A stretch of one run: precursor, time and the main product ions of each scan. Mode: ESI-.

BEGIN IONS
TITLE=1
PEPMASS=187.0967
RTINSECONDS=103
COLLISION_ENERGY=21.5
187.0966 100
169.0867 4
168.8205 4
159.8916 4
142.9275 7
125.0960 36
115.9188 4
113.9249 25
99.9239 14
98.9373 8
97.9298 6
END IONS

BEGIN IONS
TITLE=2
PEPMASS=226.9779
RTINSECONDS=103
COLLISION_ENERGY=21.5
193.8223 7
124.0236 5
112.9842 100
90.9100 5
68.9941 13
50.8982 5
END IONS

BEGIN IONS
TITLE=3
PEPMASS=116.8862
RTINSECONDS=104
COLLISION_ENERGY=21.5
100.9244 23
99.9243 100
END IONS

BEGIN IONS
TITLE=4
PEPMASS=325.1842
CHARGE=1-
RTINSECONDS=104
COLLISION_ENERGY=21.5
325.1842 100
145.8640 1
118.0486 1
107.9358 1
71.0549 5
END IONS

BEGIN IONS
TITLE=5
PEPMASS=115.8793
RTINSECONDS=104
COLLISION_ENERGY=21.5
115.8809 5
99.9243 100
69.9726 32
END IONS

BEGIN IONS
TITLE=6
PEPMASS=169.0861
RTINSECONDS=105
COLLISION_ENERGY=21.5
169.0861 42
125.0958 100
112.2728 6
105.1892 6
71.2368 17
71.2331 26
71.2274 9
END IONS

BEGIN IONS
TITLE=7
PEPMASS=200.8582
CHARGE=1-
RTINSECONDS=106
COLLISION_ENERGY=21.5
200.8584 100
99.9242 7
END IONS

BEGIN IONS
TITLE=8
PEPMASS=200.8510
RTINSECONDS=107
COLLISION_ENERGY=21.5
99.9242 100
END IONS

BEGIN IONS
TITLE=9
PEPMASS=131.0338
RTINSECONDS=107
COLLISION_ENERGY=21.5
113.9248 100
99.9244 45
87.0437 10
85.0643 6
END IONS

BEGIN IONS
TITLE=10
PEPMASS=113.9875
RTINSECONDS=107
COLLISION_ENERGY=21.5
113.9875 27
97.9297 78
69.9976 78
68.9942 100
END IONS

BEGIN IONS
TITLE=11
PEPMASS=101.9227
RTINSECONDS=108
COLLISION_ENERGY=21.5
101.9226 45
99.9243 100
END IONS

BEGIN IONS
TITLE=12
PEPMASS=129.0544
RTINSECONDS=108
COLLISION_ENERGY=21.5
99.9243 55
85.0278 31
70.8947 73
70.8903 100
END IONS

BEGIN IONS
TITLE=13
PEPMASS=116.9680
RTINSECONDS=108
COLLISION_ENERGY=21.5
116.9664 8
100.9243 21
99.9243 100
END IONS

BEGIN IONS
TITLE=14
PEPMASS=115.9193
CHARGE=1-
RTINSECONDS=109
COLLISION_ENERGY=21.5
115.9193 100
99.9243 10
71.0904 1
71.0865 2
END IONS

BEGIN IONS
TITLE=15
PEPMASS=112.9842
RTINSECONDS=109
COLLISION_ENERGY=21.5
112.9842 10
68.9942 100
END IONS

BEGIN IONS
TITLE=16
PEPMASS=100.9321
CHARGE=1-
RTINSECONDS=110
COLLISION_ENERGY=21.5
100.9321 100
70.4072 4
END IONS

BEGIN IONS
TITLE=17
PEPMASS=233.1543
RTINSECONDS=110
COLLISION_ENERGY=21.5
233.1544 100
116.9930 1
83.0489 1
END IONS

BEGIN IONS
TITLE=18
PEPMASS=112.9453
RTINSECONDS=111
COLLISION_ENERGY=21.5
68.9942 100
END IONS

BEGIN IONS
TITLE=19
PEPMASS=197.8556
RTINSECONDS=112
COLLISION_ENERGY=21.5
197.8558 100
177.9815 4
171.4885 4
97.2292 4
87.8576 4
81.1740 3
71.6092 3
70.6971 9
70.6929 18
69.6612 3
50.6236 3
END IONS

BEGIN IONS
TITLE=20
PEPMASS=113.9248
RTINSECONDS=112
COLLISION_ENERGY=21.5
113.9248 100
111.9932 1
97.9298 12
89.8960 1
69.9976 14
68.9942 16
54.0014 1
52.9330 1
END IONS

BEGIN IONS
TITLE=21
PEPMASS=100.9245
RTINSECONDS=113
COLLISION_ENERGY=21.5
100.9321 100
100.9245 41
100.8991 1
99.9243 37
END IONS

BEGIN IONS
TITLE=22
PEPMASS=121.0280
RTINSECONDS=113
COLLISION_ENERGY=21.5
121.0280 100
97.2688 4
74.5195 3
69.5816 20
69.5773 26
64.2354 3
60.2081 3
59.4215 3
53.5701 3
END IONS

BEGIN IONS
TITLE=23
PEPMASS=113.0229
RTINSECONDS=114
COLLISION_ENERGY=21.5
68.9942 100
END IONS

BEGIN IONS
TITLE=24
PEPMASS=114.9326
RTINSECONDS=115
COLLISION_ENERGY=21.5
114.9327 100
99.9243 78
97.9298 8
71.0573 8
68.9941 8
END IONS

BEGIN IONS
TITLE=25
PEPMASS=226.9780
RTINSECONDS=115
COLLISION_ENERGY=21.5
130.9048 7
112.9841 100
108.8591 8
97.2676 10
69.8439 93
68.1070 7
66.6091 7
END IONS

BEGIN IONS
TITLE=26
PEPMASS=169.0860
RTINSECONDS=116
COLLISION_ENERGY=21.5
169.0860 38
165.9031 9
125.0959 100
76.9375 7
71.0547 33
54.0509 7
END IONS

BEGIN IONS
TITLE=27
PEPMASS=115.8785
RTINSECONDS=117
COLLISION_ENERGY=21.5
115.8778 6
99.9243 100
END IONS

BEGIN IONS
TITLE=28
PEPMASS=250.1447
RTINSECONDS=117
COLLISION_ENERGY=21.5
250.1445 100
204.6363 3
159.1010 3
108.4001 3
97.2673 4
90.5345 3
87.7140 3
76.2964 2
69.7894 6
69.7851 32
END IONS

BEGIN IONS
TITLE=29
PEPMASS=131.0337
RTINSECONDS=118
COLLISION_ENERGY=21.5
131.0333 9
125.9839 6
113.9247 100
99.9243 68
87.0437 14
71.0878 36
END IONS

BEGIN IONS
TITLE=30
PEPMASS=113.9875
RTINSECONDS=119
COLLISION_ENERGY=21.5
113.9874 17
97.9297 64
95.1260 8
80.9852 6
69.9976 98
68.9942 100
51.0394 7
END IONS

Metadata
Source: Solanum lycopersicum
Acquired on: Thermo Q Exactive Plus Orbitrap
Treatment: hypoxia (48 h waterlogging)
Strain: Moneymaker
Material: roots
Extract: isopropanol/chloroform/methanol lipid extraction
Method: C30 reversed phase, negative mode
Sample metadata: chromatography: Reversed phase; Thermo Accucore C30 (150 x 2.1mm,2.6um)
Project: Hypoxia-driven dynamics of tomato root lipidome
